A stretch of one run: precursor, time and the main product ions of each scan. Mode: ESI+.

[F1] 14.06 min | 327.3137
[
133.133:1.000;
221.264:0.305;
309.200:0.220;
283.180:0.193;
239.296:0.142;
265.223:0.109;
134.087:0.062;
240.100:0.030;
284.153:0.023;
219.138:0.022
]

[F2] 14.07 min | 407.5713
[
360.431:1.000
]

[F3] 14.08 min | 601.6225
[
582.436:1.000;
599.563:0.528;
583.506:0.201;
584.593:0.042;
585.474:0.028
]

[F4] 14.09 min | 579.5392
[
327.242:1.000;
385.263:0.605;
133.108:0.368;
341.248:0.320;
177.161:0.286;
491.449:0.234;
221.211:0.196;
535.466:0.163;
297.321:0.122;
309.127:0.119
]

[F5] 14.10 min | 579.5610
[
327.255:1.000;
385.298:0.613;
341.291:0.336;
177.203:0.291;
221.151:0.196;
535.515:0.161;
328.359:0.141;
386.405:0.133;
309.261:0.131;
265.185:0.119
]

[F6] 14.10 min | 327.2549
[
133.177:1.000;
89.124:0.285;
221.210:0.268;
239.248:0.231;
309.224:0.210;
283.266:0.126;
265.199:0.122;
134.137:0.069;
135.136:0.034;
222.198:0.033
]

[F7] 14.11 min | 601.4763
[
599.620:1.000;
582.483:0.853;
583.484:0.203;
581.749:0.150;
584.491:0.064;
585.521:0.030;
541.545:0.022;
415.447:0.021
]

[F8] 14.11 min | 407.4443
[
360.426:1.000;
361.446:0.212
]

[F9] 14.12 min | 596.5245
[
579.533:1.000;
580.549:0.315;
577.493:0.139;
327.270:0.028
]

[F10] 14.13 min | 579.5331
[
327.262:1.000;
385.351:0.503;
133.069:0.351;
341.258:0.333;
177.095:0.276;
491.540:0.210;
221.254:0.205;
328.251:0.160;
297.306:0.137;
386.348:0.118
]

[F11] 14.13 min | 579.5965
[
327.276:1.000;
385.235:0.606;
341.329:0.349;
177.170:0.276;
491.557:0.214;
221.200:0.192;
535.622:0.190;
328.303:0.148;
386.362:0.133;
309.367:0.103
]

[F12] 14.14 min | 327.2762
[
133.156:1.000;
221.283:0.349;
239.279:0.205;
309.282:0.118;
134.087:0.094;
240.277:0.033;
310.324:0.030;
282.743:0.024
]

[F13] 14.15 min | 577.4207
[
327.292:1.000;
383.290:0.359;
177.100:0.276;
339.292:0.231;
489.567:0.210;
221.149:0.165;
533.572:0.131;
309.322:0.114;
384.375:0.081;
265.249:0.078
]

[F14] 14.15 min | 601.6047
[
599.511:1.000;
582.454:0.414;
583.497:0.113;
581.744:0.074;
584.559:0.039;
585.500:0.024
]

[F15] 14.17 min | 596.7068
[
579.432:1.000;
580.469:0.315;
577.611:0.296;
327.296:0.030
]

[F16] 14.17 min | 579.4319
[
327.272:1.000;
385.309:0.500;
133.138:0.354;
177.167:0.293;
341.287:0.242;
221.217:0.200;
491.366:0.177;
328.331:0.124;
535.582:0.117;
309.241:0.108
]

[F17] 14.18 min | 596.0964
[
579.460:1.000;
577.538:0.360;
580.487:0.272;
578.739:0.179;
327.302:0.031
]

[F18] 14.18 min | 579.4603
[
327.289:1.000;
385.406:0.387;
341.226:0.290;
177.196:0.277;
221.147:0.203;
491.499:0.174;
383.277:0.132;
309.237:0.129;
384.754:0.128;
535.582:0.121
]

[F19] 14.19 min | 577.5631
[
327.333:1.000;
383.215:0.418;
133.112:0.414;
339.275:0.255;
489.448:0.202;
221.209:0.198;
309.129:0.144;
533.555:0.132;
328.346:0.121;
265.201:0.108
]

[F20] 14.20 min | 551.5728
[
327.222:1.000;
357.260:0.670;
133.152:0.404;
313.319:0.394;
177.221:0.297;
463.490:0.267;
221.258:0.209;
507.481:0.162;
328.276:0.141;
358.442:0.126
]

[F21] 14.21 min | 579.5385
[
327.232:1.000;
385.309:0.479;
341.265:0.262;
177.124:0.233;
221.189:0.189;
491.593:0.173;
297.344:0.133;
265.232:0.126;
309.235:0.126;
328.388:0.124
]

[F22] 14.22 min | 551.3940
[
327.333:1.000;
357.266:0.680;
133.168:0.410;
313.306:0.388;
177.140:0.299;
463.472:0.258;
221.208:0.212;
507.494:0.156;
328.302:0.149;
358.429:0.118
]

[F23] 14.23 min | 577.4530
[
327.277:1.000;
383.293:0.353;
177.225:0.259;
339.406:0.227;
221.260:0.171;
533.599:0.159;
309.239:0.131;
328.320:0.099;
265.157:0.079;
384.459:0.064
]

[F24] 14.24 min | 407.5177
[
360.415:1.000;
362.444:0.031;
405.688:0.020
]

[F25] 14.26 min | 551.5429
[
327.245:1.000;
357.309:0.717;
133.067:0.393;
313.303:0.376;
177.129:0.311;
463.431:0.243;
221.169:0.222;
507.457:0.203;
358.339:0.142;
328.263:0.125
]

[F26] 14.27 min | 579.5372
[
327.224:1.000;
385.212:0.483;
133.138:0.286;
341.259:0.270;
177.177:0.231;
221.208:0.169;
535.402:0.128;
328.307:0.127;
309.243:0.102;
386.371:0.098
]

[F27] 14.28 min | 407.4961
[
360.401:1.000;
361.350:0.231
]

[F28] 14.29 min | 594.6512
[
577.490:1.000;
578.481:0.308;
579.549:0.188;
327.300:0.037;
592.558:0.037;
575.539:0.023
]

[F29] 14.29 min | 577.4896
[
327.200:1.000;
383.375:0.426;
133.179:0.327;
177.205:0.263;
489.519:0.217;
221.225:0.196;
309.149:0.141;
328.223:0.138;
533.566:0.120;
265.141:0.110
]

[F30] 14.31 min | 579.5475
[
327.354:1.000;
385.256:0.465;
133.098:0.365;
177.101:0.268;
341.408:0.252;
491.507:0.196;
221.121:0.187;
535.622:0.163;
386.410:0.141;
328.342:0.133
]

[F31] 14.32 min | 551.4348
[
327.303:1.000;
357.276:0.660;
313.322:0.400;
177.230:0.341;
463.490:0.229;
221.270:0.190;
309.261:0.166;
507.571:0.151;
358.361:0.134;
265.242:0.105
]

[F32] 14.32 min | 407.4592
[
360.345:1.000;
361.424:0.255
]

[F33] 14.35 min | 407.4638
[
360.430:1.000;
361.393:0.265;
362.447:0.039
]

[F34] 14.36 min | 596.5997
[
579.479:1.000;
580.499:0.360;
577.506:0.240;
578.677:0.151;
327.291:0.036;
576.836:0.028
]

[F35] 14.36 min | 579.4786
[
327.302:1.000;
385.372:0.487;
341.268:0.287;
177.173:0.239;
221.243:0.186;
491.590:0.167;
383.362:0.161;
297.362:0.152;
535.264:0.141;
309.263:0.117
]

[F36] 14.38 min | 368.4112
[
351.367:1.000;
315.387:0.233;
235.188:0.118;
183.206:0.109;
203.226:0.100;
255.263:0.088;
213.196:0.083;
352.299:0.076;
167.109:0.059;
133.167:0.059
]

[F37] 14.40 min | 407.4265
[
360.340:1.000;
361.438:0.238;
362.442:0.031
]

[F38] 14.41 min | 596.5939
[
579.467:1.000;
580.513:0.294;
577.535:0.188;
327.335:0.021
]

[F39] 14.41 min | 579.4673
[
327.324:1.000;
385.328:0.492;
133.156:0.436;
341.293:0.342;
221.169:0.230;
491.478:0.223;
328.375:0.167;
535.451:0.126;
265.224:0.122;
309.256:0.121
]

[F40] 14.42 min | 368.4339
[
221.244:1.000;
334.409:0.612;
165.212:0.590;
169.203:0.565;
179.218:0.561;
193.216:0.463;
207.191:0.461;
203.153:0.427;
332.835:0.388;
251.277:0.368
]

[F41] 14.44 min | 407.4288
[
360.361:1.000;
361.390:0.248
]

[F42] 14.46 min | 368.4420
[
351.417:1.000;
333.307:0.633;
352.418:0.084;
221.182:0.057;
125.161:0.049;
189.164:0.047;
205.249:0.046;
165.132:0.039;
147.193:0.039;
197.246:0.037
]

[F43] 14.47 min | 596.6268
[
579.458:1.000;
580.586:0.297;
577.516:0.207;
368.405:0.047;
327.362:0.030
]

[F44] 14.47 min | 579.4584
[
327.377:1.000;
385.264:0.537;
341.331:0.380;
133.145:0.356;
177.194:0.267;
491.579:0.177;
535.524:0.174;
221.069:0.173;
309.327:0.132;
386.467:0.127
]

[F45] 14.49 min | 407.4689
[
360.363:1.000;
361.448:0.273;
362.443:0.037
]

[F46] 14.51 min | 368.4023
[
333.389:1.000;
235.188:0.136;
352.308:0.115;
334.411:0.092;
239.258:0.076;
203.229:0.061;
263.277:0.056;
221.255:0.054;
161.112:0.048;
253.176:0.037
]

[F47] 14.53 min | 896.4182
[
879.242:1.000;
793.168:0.358;
880.256:0.316;
603.279:0.242;
517.193:0.229;
861.130:0.223;
689.167:0.193;
535.157:0.174;
449.251:0.172;
621.374:0.121
]

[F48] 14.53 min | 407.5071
[
361.429:1.000;
389.228:0.036;
391.417:0.029
]

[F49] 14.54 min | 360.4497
[
358.449:1.000;
215.408:0.865
]

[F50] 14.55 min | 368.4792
[
350.405:1.000;
351.409:0.696;
125.100:0.082;
352.360:0.079;
235.296:0.072;
299.063:0.054;
165.217:0.051;
151.163:0.047;
207.192:0.042;
209.172:0.038
]

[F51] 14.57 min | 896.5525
[
879.223:1.000;
793.317:0.362;
880.225:0.275;
603.229:0.235;
517.152:0.223;
861.252:0.220;
689.276:0.198;
775.250:0.169;
535.133:0.142;
449.286:0.141
]

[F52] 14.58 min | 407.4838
[
360.392:1.000;
361.452:0.240;
362.464:0.037
]

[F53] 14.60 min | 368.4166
[
333.389:1.000;
315.391:0.377;
334.302:0.218;
207.248:0.110;
209.240:0.103;
239.294:0.099;
203.215:0.087;
352.371:0.073;
153.113:0.070;
151.143:0.069
]

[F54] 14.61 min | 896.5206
[
879.222:1.000;
880.313:0.332;
793.186:0.319;
517.273:0.238;
603.290:0.222;
861.508:0.169;
449.148:0.157;
689.166:0.149;
775.237:0.139;
431.148:0.131
]

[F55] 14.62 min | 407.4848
[
360.362:1.000;
361.390:0.240
]

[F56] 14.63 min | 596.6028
[
579.432:1.000;
580.488:0.333;
577.525:0.203;
327.273:0.030
]

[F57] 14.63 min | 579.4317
[
327.292:1.000;
385.300:0.422;
341.278:0.333;
177.146:0.284;
221.250:0.203;
535.533:0.147;
328.330:0.122;
297.233:0.116;
386.320:0.099;
309.222:0.091
]

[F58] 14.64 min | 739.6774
[
721.598:1.000;
681.593:0.517;
703.640:0.381;
384.381:0.342;
719.637:0.291;
579.576:0.271;
723.543:0.270;
722.550:0.256;
720.743:0.237;
663.754:0.176
]

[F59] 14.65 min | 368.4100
[
351.346:1.000;
111.152:0.170;
352.401:0.157;
235.190:0.099;
207.235:0.093;
316.347:0.081;
181.148:0.065;
203.136:0.065;
209.253:0.065;
189.210:0.061
]

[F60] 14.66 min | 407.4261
[
360.419:1.000;
362.432:0.030
]

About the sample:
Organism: Halalkaliarchaeum desulfuricum
Instrument: LTQ XL
Preparation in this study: Freeze-dried biomass extracted by modified Bligh-Dyer, redissolved in hexane:isopropanol:water, analysed by normal-phase HPLC-ion trap MS (LTQ XL).
Run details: material: archaeal biomass lipid extract; setting: hypersaline lake isolate
Title: Lipidome of archaea From Hypersaline Lakes2
Tags: amylolytic natronoarchaea, sulfur-respiring haloarchaea, hypersaline lakes, lipids, archaea
MassIVE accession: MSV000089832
